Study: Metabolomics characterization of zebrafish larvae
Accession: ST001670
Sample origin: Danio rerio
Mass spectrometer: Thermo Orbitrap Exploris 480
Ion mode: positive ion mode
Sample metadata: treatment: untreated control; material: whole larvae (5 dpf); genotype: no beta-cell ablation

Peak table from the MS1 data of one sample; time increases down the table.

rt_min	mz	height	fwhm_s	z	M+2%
7.44	338.076	9.9e4	3	-	-
7.44	322.124	9.7e4	5	-	-
7.44	332.885	9.3e4	4	-	-
7.44	115.048	9.1e4	4	-	-
7.44	146.092	8.2e4	5	-	-
7.44	90.526	7.3e4	7	-	-
7.45	627.950	6.3e5	5	1	19
7.45	320.157	6.0e5	4	-	-
7.45	522.019	5.2e5	6	-	-
7.45	725.927	4.9e5	4	1	-
7.45	279.065	4.1e5	4	-	-
7.45	218.984	3.9e5	6	-	-
7.45	143.081	3.5e5	5	-	-
7.45	161.038	3.2e5	5	-	-
7.45	123.055	2.5e5	7	-	-
7.45	222.001	2.4e5	7	-	-
7.45	360.207	2.1e5	5	-	-
7.45	394.074	1.5e5	3	-	-
7.45	525.028	1.5e5	5	-	-
7.45	129.066	1.5e5	4	-	-
7.45	259.957	1.3e5	3	-	-
7.45	292.114	1.3e5	3	-	-
7.45	776.068	1.3e5	3	-	-
7.45	152.057	1.3e5	5	-	-
7.45	244.093	1.2e5	4	-	-
7.45	459.050	1.2e5	4	-	-
7.45	319.154	1.1e5	4	-	-
7.45	539.046	1.1e5	3	-	-
7.45	332.145	1.1e5	4	-	-
7.45	347.024	1.0e5	3	-	-
7.45	263.028	9.9e4	5	-	-
7.45	199.091	9.5e4	5	-	-
7.45	234.109	8.9e4	4	-	-
7.45	221.017	8.8e4	4	-	-
7.45	344.145	8.5e4	6	-	-
7.45	317.166	8.4e4	4	-	-
7.45	240.012	8.1e4	5	-	-
7.47	221.037	6.2e5	5	-	-
7.47	176.128	5.9e5	5	-	-
7.47	262.104	5.6e5	5	-	-
